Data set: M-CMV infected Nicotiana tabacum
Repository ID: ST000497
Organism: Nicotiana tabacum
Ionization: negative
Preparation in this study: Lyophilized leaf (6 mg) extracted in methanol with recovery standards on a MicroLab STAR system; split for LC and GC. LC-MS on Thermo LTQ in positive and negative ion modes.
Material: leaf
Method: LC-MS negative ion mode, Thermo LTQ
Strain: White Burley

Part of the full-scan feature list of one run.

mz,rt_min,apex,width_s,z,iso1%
680.5,4.86,6.7e2,4,-,-
515.1,4.86,5.3e2,4,-,-
409.5,4.86,5.0e2,5,-,-
287.3,4.86,3.1e3,2,1,25
645.4,4.86,1.6e3,3,1,51
499.4,4.86,1.4e3,2,1,37
220.4,4.86,1.1e3,2,-,-
522.4,4.86,7.0e2,5,-,-
519.3,4.86,5.4e2,11,-,-
721.5,4.86,4.9e2,3,-,-
619.4,4.87,2.3e3,2,1,35
362.2,4.87,1.8e3,1,-,-
363.1,4.87,9.8e2,4,-,-
726.7,4.87,6.6e2,2,-,-
734.3,4.87,5.7e2,5,-,-
627.1,4.87,5.6e2,6,-,-
773.3,4.87,5.5e2,7,-,-
843.7,4.87,5.0e2,5,-,-
425.2,4.88,1.9e3,3,-,-
142.1,4.88,7.7e2,16,-,-
349.4,4.88,7.4e2,5,-,-
350.4,4.88,6.1e2,12,-,-
730.4,4.88,4.7e2,3,-,-
483.1,4.89,4.5e3,2,1,33
197.1,4.89,3.7e3,2,-,-
505.4,4.89,3.0e3,2,1,28
181.1,4.89,1.5e3,83,-,-
482.5,4.89,1.4e3,3,-,-
588.9,4.89,1.4e3,3,1,39
701.4,4.89,1.3e3,4,-,-
376.3,4.89,1.3e3,2,-,-
335.2,4.89,9.4e2,2,-,-
610.9,4.89,7.2e2,4,-,-
463.4,4.89,6.1e2,7,-,-
605.0,4.89,6.1e2,3,-,-
805.2,4.89,5.6e2,6,-,-
754.7,4.89,5.5e2,8,-,-
603.1,4.89,4.8e2,8,-,-
661.5,4.89,4.7e2,5,-,-
315.2,4.90,2.8e3,2,-,-
380.0,4.90,1.8e3,1,-,-
382.1,4.90,1.4e3,3,-,-
456.5,4.90,1.0e3,2,-,-
665.3,4.90,6.6e2,3,-,-
478.6,4.90,5.2e2,10,-,-
381.2,4.91,3.0e3,2,-,-
265.0,4.91,2.2e3,6,-,-
984.6,4.91,1.7e3,2,-,-
339.3,4.91,1.5e3,2,-,-
334.3,4.91,8.3e2,5,-,-
356.2,4.91,7.5e2,7,-,-
943.7,4.91,6.3e2,7,-,-
609.2,4.91,5.5e2,5,-,-
465.4,4.91,5.4e2,12,-,-
418.6,4.91,5.4e2,4,-,-
676.5,4.91,5.2e2,4,-,-
445.1,4.91,5.0e2,5,-,-
659.3,4.91,5.0e2,4,-,-
252.2,4.91,5.0e2,5,-,-
667.5,4.91,2.4e3,5,1,41
201.2,4.91,1.9e3,2,-,-
367.4,4.91,7.0e2,3,-,-
550.6,4.91,6.6e2,4,-,-
690.5,4.91,6.1e2,4,-,-
322.3,4.91,5.7e2,5,-,-
662.6,4.91,5.1e2,9,-,-
306.3,4.91,4.9e2,3,-,-
393.1,4.92,1.4e3,3,-,-
411.4,4.92,9.8e2,6,-,-
525.0,4.92,8.3e2,5,-,-
911.2,4.92,7.0e2,4,-,-
733.1,4.92,5.9e2,2,-,-
618.8,4.92,5.9e2,3,-,-
647.3,4.92,5.8e2,5,-,-
759.5,4.93,3.1e3,2,1,35
801.4,4.93,2.1e3,2,1,48
344.6,4.93,1.6e3,3,-,-
671.6,4.93,8.8e2,7,-,-
696.8,4.93,7.8e2,4,-,-
403.3,4.93,7.6e2,3,-,-
340.7,4.93,7.0e2,21,-,-
351.4,4.93,6.8e2,2,-,-
768.9,4.93,6.3e2,3,-,-
504.3,4.93,6.2e2,3,-,-
390.0,4.93,5.9e2,10,-,-
612.8,4.93,5.7e2,8,-,-
570.8,4.93,5.1e2,2,-,-
819.6,4.93,4.9e2,3,-,-
409.1,4.93,4.9e2,13,-,-
435.3,4.94,3.9e3,2,1,25
715.3,4.94,1.2e3,3,-,-
551.3,4.94,1.2e3,4,-,-
503.4,4.94,9.6e2,13,-,-
470.8,4.94,9.4e2,3,-,-
342.6,4.94,5.6e2,6,-,-
623.5,4.94,5.2e2,3,-,-
263.2,4.95,3.8e3,2,-,-
211.1,4.95,2.7e3,2,-,-
287.1,4.95,2.3e3,6,-,-
264.3,4.95,1.7e3,9,-,-
348.6,4.95,9.3e2,4,-,-
644.4,4.95,6.6e2,5,-,-
388.7,4.95,6.5e2,6,-,-
629.2,4.95,6.1e2,3,-,-
805.5,4.95,5.2e2,2,-,-
531.3,4.96,7.1e2,4,-,-
500.5,4.96,7.0e2,4,-,-
389.2,4.96,6.1e2,2,-,-
641.2,4.96,6.1e2,4,-,-
509.3,4.96,5.8e2,3,-,-
354.2,4.96,5.2e2,9,-,-
566.5,4.96,5.0e2,17,-,-
437.3,4.96,3.0e3,2,-,-
206.4,4.96,9.8e2,6,-,-
581.3,4.96,7.1e2,5,-,-
504.6,4.96,6.9e2,5,-,-
923.0,4.96,6.6e2,8,-,-
144.3,4.97,2.0e3,4,-,-
96.2,4.97,1.1e3,10,-,-
563.3,4.97,1.0e3,4,-,-
591.2,4.97,9.6e2,2,-,-
773.7,4.97,5.6e2,4,-,-
744.4,4.97,5.0e2,10,-,-
870.5,4.97,4.8e2,7,-,-
696.4,4.97,4.8e2,3,-,-
381.3,4.98,1.5e3,3,-,-
370.5,4.98,1.4e3,9,-,-
236.1,4.98,1.3e3,2,-,-
694.0,4.98,7.8e2,3,-,-
380.1,4.98,7.2e2,3,-,-
951.9,4.98,6.7e2,4,-,-
665.5,4.98,6.4e2,5,-,-
601.4,4.98,5.9e2,9,-,-
687.5,4.98,5.7e2,8,-,-
523.0,4.98,4.9e2,4,-,-
231.1,4.99,1.2e3,28,-,-
212.2,4.99,9.7e2,32,-,-
587.4,4.99,8.5e2,5,-,-
742.4,4.99,7.3e2,6,-,-
338.6,4.99,7.2e2,2,-,-
655.4,4.99,6.2e2,4,-,-
726.6,4.99,5.9e2,5,-,-
638.5,4.99,5.7e2,4,-,-
567.3,4.99,5.5e2,6,-,-
252.2,4.99,5.3e2,8,-,-
323.3,5.00,4.0e3,2,-,-
968.8,5.00,2.9e3,2,-,-
700.1,5.00,2.2e3,3,1,31
595.3,5.00,1.0e3,2,-,-
557.3,5.00,9.3e2,3,-,-
238.3,5.00,9.1e2,7,-,-
593.3,5.00,9.1e2,7,1,53
621.0,5.00,6.3e2,4,-,-
775.1,5.00,6.0e2,6,-,-
558.5,5.00,5.9e2,5,-,-
602.5,5.00,5.5e2,2,-,-
196.1,5.00,5.4e2,50,-,-
376.0,5.00,5.0e2,7,-,-
599.5,5.00,4.9e2,9,-,-
619.3,5.00,4.8e2,3,-,-
383.2,5.00,2.2e3,3,1,41
689.4,5.00,6.9e2,13,-,-
669.5,5.00,6.5e2,8,-,-
912.7,5.00,5.5e2,4,-,-
258.2,5.00,5.4e2,4,-,-
234.3,5.00,5.1e2,7,-,-
579.4,5.01,6.9e2,9,-,-
535.1,5.01,5.4e2,8,-,-
732.4,5.01,4.8e2,6,-,-
251.1,5.02,2.6e3,4,-,-
356.8,5.02,2.3e3,8,-,-
373.0,5.02,1.7e3,5,-,-
583.3,5.02,1.2e3,5,1,51
710.3,5.02,9.3e2,3,-,-
647.2,5.02,8.7e2,4,-,-
402.3,5.02,8.3e2,2,-,-
396.3,5.02,6.0e2,5,-,-
633.2,5.02,5.8e2,9,-,-
709.2,5.02,5.7e2,3,-,-
568.3,5.02,4.9e2,2,-,-
334.7,5.03,1.9e3,9,-,-
273.0,5.03,1.7e3,5,-,-
400.4,5.03,1.5e3,10,-,-
697.3,5.03,1.4e3,7,-,-
364.6,5.03,1.1e3,5,-,-
527.5,5.03,1.0e3,3,-,-
433.2,5.03,9.0e2,4,-,-
394.3,5.03,6.0e2,21,-,-
641.6,5.03,5.9e2,7,-,-
459.4,5.03,5.6e2,6,-,-
585.4,5.03,4.9e2,4,-,-
221.2,5.04,2.7e3,2,-,-
413.0,5.04,2.6e3,2,1,25
235.2,5.04,2.4e3,3,-,-
474.8,5.04,2.1e3,3,-,-
239.1,5.04,2.1e3,3,-,-
483.3,5.04,1.7e3,5,-,-
541.3,5.04,8.1e2,8,-,-
491.5,5.04,7.5e2,5,-,-
330.3,5.04,7.3e2,4,-,-
